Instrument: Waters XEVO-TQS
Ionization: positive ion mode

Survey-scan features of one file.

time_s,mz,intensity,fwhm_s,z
117,487.493,7.0e7,13,-
117,487.365,7.0e7,13,-
117,487.045,6.7e7,13,-
117,459.711,6.7e7,13,-
117,487.557,6.6e7,13,-
117,487.109,6.6e7,13,-
117,486.917,6.6e7,13,-
117,487.621,6.1e7,13,-
117,487.685,4.8e7,13,-
117,459.775,4.5e7,13,-
117,457.727,4.2e7,13,-
117,402.227,3.8e7,13,-
117,402.291,3.8e7,13,-
117,402.419,3.7e7,19,-
117,402.355,3.5e7,13,-
117,402.035,3.4e7,13,-
117,402.099,3.4e7,13,-
117,402.483,3.3e7,19,-
117,401.907,3.2e7,13,-
117,401.971,3.2e7,13,-
117,402.548,3.2e7,19,-
117,402.163,3.2e7,13,-
117,459.839,3.0e7,13,-
117,401.843,2.6e7,13,-
117,459.903,2.4e7,16,-
117,513.737,2.4e7,13,-
117,402.611,2.3e7,9,-
117,460.352,2.1e7,13,-
117,459.967,2.1e7,13,-
117,528.460,2.1e7,22,-
117,460.095,2.0e7,16,-
117,528.332,1.9e7,13,-
117,460.543,1.9e7,16,-
117,460.159,1.9e7,13,-
117,474.306,1.8e7,54,-
117,570.323,1.8e7,16,-
117,474.242,1.8e7,123,-
117,460.480,1.7e7,16,-
117,401.779,1.7e7,57,-
117,570.259,1.6e7,16,-
117,528.524,1.6e7,16,-
117,474.434,1.6e7,215,-
117,570.387,1.6e7,13,-
117,487.941,1.5e7,19,-
117,570.451,1.5e7,76,-
117,570.195,1.5e7,47,-
117,488.197,1.5e7,16,-
117,570.579,1.5e7,19,-
117,570.131,1.4e7,16,-
117,474.050,1.3e7,95,-
117,474.114,1.2e7,212,-
117,473.986,1.2e7,25,-
117,474.562,1.1e7,38,-
117,474.178,1.1e7,218,-
117,473.922,1.0e7,38,-
120,333.731,1.3e8,199,-
120,333.795,1.3e8,70,-
120,334.179,1.3e8,85,-
120,334.371,1.2e8,51,-
120,334.307,1.2e8,73,-
120,333.923,1.2e8,28,-
120,333.859,1.2e8,73,-
120,334.115,1.2e8,57,-
120,334.243,1.2e8,82,-
120,334.051,1.2e8,54,-
120,334.499,1.2e8,25,-
120,334.435,1.1e8,76,-
120,333.987,1.0e8,54,-
120,334.564,9.2e7,51,-
120,361.770,7.6e7,57,-
120,362.346,6.4e7,16,-
120,334.628,6.3e7,32,-
120,362.410,6.3e7,19,-
120,361.834,6.2e7,32,-
120,362.218,6.2e7,19,-
120,362.282,6.2e7,60,-
120,361.962,6.0e7,22,-
120,362.026,6.0e7,41,-
120,361.898,5.8e7,38,-
120,362.090,5.8e7,38,-
120,362.154,5.8e7,22,-
120,362.474,5.6e7,22,-
120,362.538,4.8e7,19,-
120,331.619,4.5e7,35,-
120,362.602,4.5e7,16,-
120,240.138,3.7e7,13,-
120,240.330,3.7e7,19,-
120,334.692,3.7e7,73,-
120,240.266,3.4e7,22,-
120,240.010,3.3e7,13,-
120,240.074,3.2e7,66,-
120,239.946,3.1e7,41,-
120,240.394,2.9e7,73,-
120,240.202,2.9e7,149,-
120,239.882,2.7e7,13,-
120,240.458,2.6e7,104,-
120,362.666,2.4e7,44,-
120,240.522,2.2e7,66,-
120,362.730,1.4e7,104,-
120,584.021,8.3e6,35,-
123,304.092,1.3e8,253,-
123,304.028,1.3e8,250,-
123,303.964,1.3e8,199,-
123,303.900,1.3e8,202,-
123,303.836,1.3e8,196,-
123,304.284,1.3e8,272,-
123,304.540,1.3e8,193,-
123,304.476,1.3e8,199,-
123,304.412,1.3e8,253,-
123,304.156,1.3e8,256,-
123,304.604,1.3e8,95,-
123,303.772,1.2e8,114,-
123,304.668,8.2e7,47,-
123,303.708,7.0e7,98,-
123,305.372,6.8e7,47,-
123,305.180,6.6e7,76,-
123,305.436,6.4e7,51,-
123,305.308,6.4e7,89,-
123,305.052,6.4e7,63,-
123,305.244,6.2e7,92,-
123,305.500,6.1e7,32,-
123,305.116,5.9e7,79,-
123,304.924,5.9e7,66,-
123,304.988,5.9e7,66,-
123,304.796,5.7e7,57,-
123,304.860,5.6e7,63,-
123,304.732,5.5e7,66,-
123,305.564,4.6e7,51,-
123,305.628,2.6e7,66,-
123,305.692,1.6e7,25,-
123,346.278,9.2e6,13,-
123,628.315,8.2e6,51,-
127,304.348,1.3e8,272,-
127,518.474,9.4e6,76,-
127,496.326,8.9e6,133,-
127,584.085,8.1e6,136,-
136,518.346,9.9e6,142,-
142,578.644,7.8e6,57,-
149,584.149,9.4e6,174,-
149,518.538,8.9e6,57,-
149,539.918,8.6e6,66,-
149,540.686,8.2e6,44,-
152,496.262,9.9e6,82,-
155,539.982,8.2e6,35,-
158,562.578,9.4e6,104,-
158,460.095,9.1e6,79,-
158,798.319,8.3e6,44,-
158,518.090,7.8e6,73,-
161,430.393,8.1e6,28,-
168,752.170,1.0e7,117,-
168,584.597,8.6e6,130,-
168,123.683,8.2e6,38,-
168,584.725,7.9e6,73,-
171,562.193,1.0e7,171,-
171,540.046,8.9e6,139,-
171,496.390,8.7e6,130,-
174,562.129,1.0e7,76,-
174,584.533,9.3e6,174,-
180,798.127,8.8e6,95,-
187,752.234,9.4e6,114,-
187,584.661,7.8e6,85,-
190,750.378,8.0e6,51,-
190,628.187,7.9e6,95,-
190,460.352,7.8e6,13,-
193,518.410,9.9e6,165,-
193,606.232,8.8e6,76,-
199,402.611,9.3e6,98,-
202,628.251,8.5e6,79,-
202,518.474,8.3e6,82,-
202,540.622,8.3e6,130,-
206,752.298,8.6e6,60,-
209,518.154,8.3e6,79,-
215,584.789,7.9e6,63,-
221,606.360,8.8e6,142,-
221,628.315,8.3e6,57,-
225,118.305,9.2e6,92,-
225,518.218,9.0e6,142,-
225,117.793,8.4e6,85,-
228,628.123,8.0e6,19,-
231,117.985,1.0e7,95,-
231,628.443,8.4e6,133,-
237,118.177,1.2e7,127,-
237,117.921,9.4e6,60,-
240,118.113,1.1e7,108,-
240,118.241,1.0e7,98,-
240,118.049,1.0e7,95,-
244,345.318,9.3e6,19,-
244,346.278,8.4e6,41,-
247,344.934,1.6e7,28,-
247,345.062,1.4e7,32,-
247,344.998,1.2e7,32,-
247,345.254,1.2e7,25,-
247,344.870,1.2e7,32,-
250,345.190,1.6e7,32,-
250,344.742,1.3e7,28,-
250,344.806,1.3e7,28,-
250,345.126,1.1e7,28,-
250,540.110,9.9e6,136,-
250,344.550,8.9e6,13,-
250,346.022,8.5e6,44,-
